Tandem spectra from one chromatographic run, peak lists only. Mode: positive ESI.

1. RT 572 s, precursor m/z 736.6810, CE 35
718.856, 100

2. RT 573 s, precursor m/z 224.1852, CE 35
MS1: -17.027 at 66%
208.048, 25; 207.048, 100; 206.085, 5; 204.044, 2; 200.932, 6; 182.870, 62; 179.127, 2; 177.940, 4; 177.199, 1; 174.018, 1; 164.873, 2; 154.064, 2

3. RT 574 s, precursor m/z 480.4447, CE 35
461.924, 48; 444.673, 32; 443.087, 30; 439.936, 66; 438.860, 31; 416.972, 100; 406.777, 27; 394.117, 70; 386.751, 40; 381.728, 25

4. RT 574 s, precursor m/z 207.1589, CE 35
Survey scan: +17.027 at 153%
192.944, 1; 191.980, 1; 190.906, 2; 189.172, 10; 179.042, 3; 165.941, 3; 165.149, 2; 163.044, 2; 161.063, 4; 151.023, 100; 149.158, 2; 147.069, 1; 145.078, 31; 136.976, 1; 133.009, 57; 123.080, 2; 119.012, 2; 107.051, 3; 89.021, 19

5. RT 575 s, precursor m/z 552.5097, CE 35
534.113, 38; 518.254, 32; 514.229, 33; 511.688, 32; 507.422, 100; 505.985, 87; 496.521, 38; 491.186, 50; 479.058, 41; 471.809, 35; 445.133, 55; 342.154, 85; 312.707, 38

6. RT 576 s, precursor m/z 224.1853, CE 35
210.050, 2; 208.969, 1; 208.026, 20; 207.003, 100; 204.020, 3; 200.921, 7; 182.869, 79; 178.106, 6; 174.030, 1; 164.174, 1; 150.152, 1; 136.003, 1

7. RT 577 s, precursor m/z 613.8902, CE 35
597.429, 37; 595.965, 27; 595.338, 100; 593.137, 31; 578.259, 51; 577.476, 12; 568.018, 18; 543.058, 16; 534.956, 45; 483.068, 24; 466.300, 75; 440.187, 24; 361.083, 25; 356.227, 14; 286.096, 24; 268.965, 12

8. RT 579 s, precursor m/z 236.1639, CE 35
221.157, 3; 217.895, 1; 195.028, 1; 180.052, 2; 165.975, 100; 151.044, 10

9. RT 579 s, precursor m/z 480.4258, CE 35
462.764, 100; 461.930, 13; 451.772, 11; 442.052, 53; 438.953, 91; 436.913, 30; 434.029, 26; 427.168, 42; 421.886, 69; 420.946, 37; 353.677, 11; 297.927, 15; 291.941, 27; 175.997, 16

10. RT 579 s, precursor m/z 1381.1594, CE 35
1320.547, 53; 1297.903, 100

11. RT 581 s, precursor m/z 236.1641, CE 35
221.050, 3; 180.056, 2; 165.984, 100; 151.000, 7

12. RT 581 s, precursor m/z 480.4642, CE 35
463.198, 100; 462.080, 71; 448.420, 100; 439.421, 60; 437.432, 51; 421.155, 40; 382.151, 29; 304.983, 51

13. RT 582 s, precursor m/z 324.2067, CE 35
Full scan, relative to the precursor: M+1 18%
279.140, 5; 268.156, 100; 212.134, 3

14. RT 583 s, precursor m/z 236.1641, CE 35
221.094, 2; 180.146, 2; 166.017, 100; 151.069, 9

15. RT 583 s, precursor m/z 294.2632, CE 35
275.859, 5; 253.954, 2; 253.013, 2; 249.064, 100; 173.079, 1

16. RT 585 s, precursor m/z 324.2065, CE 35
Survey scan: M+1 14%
278.986, 6; 268.179, 100; 212.193, 4

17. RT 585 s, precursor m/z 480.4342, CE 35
463.515, 19; 462.492, 23; 461.771, 100; 444.757, 26; 439.967, 24; 438.898, 26; 435.493, 32; 421.845, 24; 397.329, 19; 345.985, 16

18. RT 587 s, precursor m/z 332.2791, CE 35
316.970, 42; 315.012, 73; 313.999, 68; 297.041, 28; 296.101, 12; 290.995, 100; 289.042, 11; 287.115, 68; 286.357, 46; 278.180, 14; 273.193, 38; 269.161, 8; 259.976, 7; 255.143, 8; 253.926, 22; 249.192, 39; 234.916, 9; 212.124, 16; 171.098, 8; 127.826, 10; 99.044, 14

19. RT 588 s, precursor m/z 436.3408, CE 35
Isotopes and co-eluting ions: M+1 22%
390.950, 100; 279.192, 2; 148.914, 2

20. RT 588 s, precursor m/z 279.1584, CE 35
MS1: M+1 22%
261.238, 12; 238.030, 1; 235.031, 2; 233.026, 1; 221.238, 2; 204.910, 100; 201.136, 2; 192.926, 1; 166.981, 4; 148.982, 26

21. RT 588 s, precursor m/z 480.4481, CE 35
463.059, 10; 461.993, 100; 461.059, 6; 450.490, 11; 440.029, 10; 439.251, 12; 435.133, 32; 383.010, 15; 368.028, 10; 348.167, 20; 281.878, 7

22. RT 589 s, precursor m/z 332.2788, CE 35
318.015, 6; 314.727, 12; 313.809, 100; 295.996, 3; 291.006, 30; 289.812, 6; 288.863, 4; 288.132, 8; 287.289, 10; 285.870, 9; 273.146, 19; 268.874, 6; 265.173, 4; 255.996, 11; 253.971, 7; 223.275, 10; 220.247, 3; 213.996, 5; 194.948, 6; 188.150, 2; 176.803, 8

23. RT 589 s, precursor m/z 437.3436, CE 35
418.207, 2; 396.176, 2; 395.225, 1; 392.177, 100; 391.331, 43; 363.253, 2; 347.815, 3; 324.813, 2; 280.886, 2; 278.978, 3; 261.287, 7; 259.713, 1; 215.005, 2; 150.040, 1; 149.014, 7

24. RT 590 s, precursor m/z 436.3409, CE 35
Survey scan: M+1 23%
391.021, 100; 390.350, 12; 278.899, 2; 148.925, 2

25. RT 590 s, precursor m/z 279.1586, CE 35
263.040, 1; 261.242, 7; 251.079, 1; 243.160, 2; 234.987, 2; 233.149, 3; 223.099, 3; 221.154, 2; 204.921, 100; 167.015, 5; 148.921, 28

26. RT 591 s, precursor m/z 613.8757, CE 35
604.834, 24; 595.734, 37; 585.999, 22; 577.919, 65; 574.044, 100; 559.641, 13; 359.328, 33; 356.004, 19; 267.025, 33

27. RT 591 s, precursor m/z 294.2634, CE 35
277.203, 1; 275.722, 6; 252.718, 5; 249.061, 100; 173.011, 1

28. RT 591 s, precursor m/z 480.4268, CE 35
463.352, 70; 461.967, 15; 453.913, 30; 438.978, 31; 436.859, 57; 434.897, 100; 421.305, 23; 420.016, 20; 375.867, 35; 373.249, 18; 227.129, 15

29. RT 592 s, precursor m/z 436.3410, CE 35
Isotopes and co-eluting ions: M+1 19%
417.818, 4; 390.982, 100; 278.852, 1; 148.972, 2

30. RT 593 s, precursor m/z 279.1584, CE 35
262.925, 1; 261.107, 8; 243.129, 2; 234.888, 2; 223.126, 2; 221.165, 3; 204.991, 100; 201.062, 1; 192.923, 3; 177.205, 1; 166.994, 8; 149.018, 34; 123.102, 2; 121.064, 1; 109.077, 2; 95.054, 2

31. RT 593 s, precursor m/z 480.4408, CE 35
463.199, 37; 462.024, 22; 456.270, 29; 451.744, 45; 437.929, 15; 433.709, 100; 421.110, 15; 402.823, 30; 380.049, 31; 153.038, 26

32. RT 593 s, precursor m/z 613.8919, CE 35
598.300, 23; 596.026, 100; 586.907, 25; 572.622, 39; 551.356, 46; 523.478, 11; 468.346, 11; 415.302, 11

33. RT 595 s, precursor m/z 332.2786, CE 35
322.847, 4; 314.781, 18; 313.827, 100; 312.153, 4; 301.778, 3; 297.110, 5; 291.013, 22; 290.251, 9; 287.309, 10; 285.927, 8; 275.881, 4; 272.879, 23; 268.774, 4; 259.921, 13; 255.721, 18; 254.029, 5; 244.045, 4; 240.221, 4; 235.946, 5; 235.035, 5; 227.203, 9; 223.203, 16; 209.134, 10; 207.935, 9; 198.149, 5; 183.190, 4; 132.995, 5; 125.060, 4

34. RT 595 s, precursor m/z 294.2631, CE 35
275.989, 2; 271.028, 1; 264.024, 2; 252.935, 4; 249.017, 100; 231.158, 1; 173.034, 2

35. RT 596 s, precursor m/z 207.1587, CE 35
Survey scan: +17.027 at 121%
190.985, 3; 189.094, 10; 166.079, 3; 165.104, 3; 161.036, 4; 150.979, 100; 147.073, 1; 144.962, 29; 137.093, 1; 133.086, 63; 122.978, 2; 118.953, 1; 106.981, 3; 100.898, 3; 88.985, 20; 83.003, 1

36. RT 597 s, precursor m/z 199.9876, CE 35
183.067, 20; 181.978, 6; 181.084, 2; 164.074, 3; 158.921, 100; 157.110, 1; 129.029, 2; 122.088, 2; 112.047, 2; 111.040, 3; 108.003, 3; 100.051, 1; 98.020, 2; 96.977, 1; 93.020, 1; 84.000, 2; 82.930, 1; 81.057, 1; 71.044, 2; 68.884, 2

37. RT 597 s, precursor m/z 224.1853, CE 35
210.116, 3; 208.041, 26; 207.029, 100; 206.001, 6; 204.077, 2; 196.109, 1; 182.913, 74; 179.968, 1; 178.963, 2; 177.835, 7; 172.217, 1; 164.938, 2; 154.068, 2

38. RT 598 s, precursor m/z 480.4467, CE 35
465.306, 22; 462.287, 55; 439.719, 44; 438.767, 58; 436.689, 100; 435.243, 65; 433.995, 99; 421.836, 24; 372.230, 78

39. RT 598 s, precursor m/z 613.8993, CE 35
567.680, 69; 416.008, 100; 375.177, 50

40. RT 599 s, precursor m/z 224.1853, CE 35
208.111, 18; 207.119, 100; 205.982, 4; 204.119, 5; 200.975, 6; 182.881, 65; 177.974, 7; 174.058, 2; 172.087, 2

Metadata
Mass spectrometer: LTQ-FT (Thermo Fisher Scientific)
Sample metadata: a blank or control run
Project: LC-MS analysis of parsley
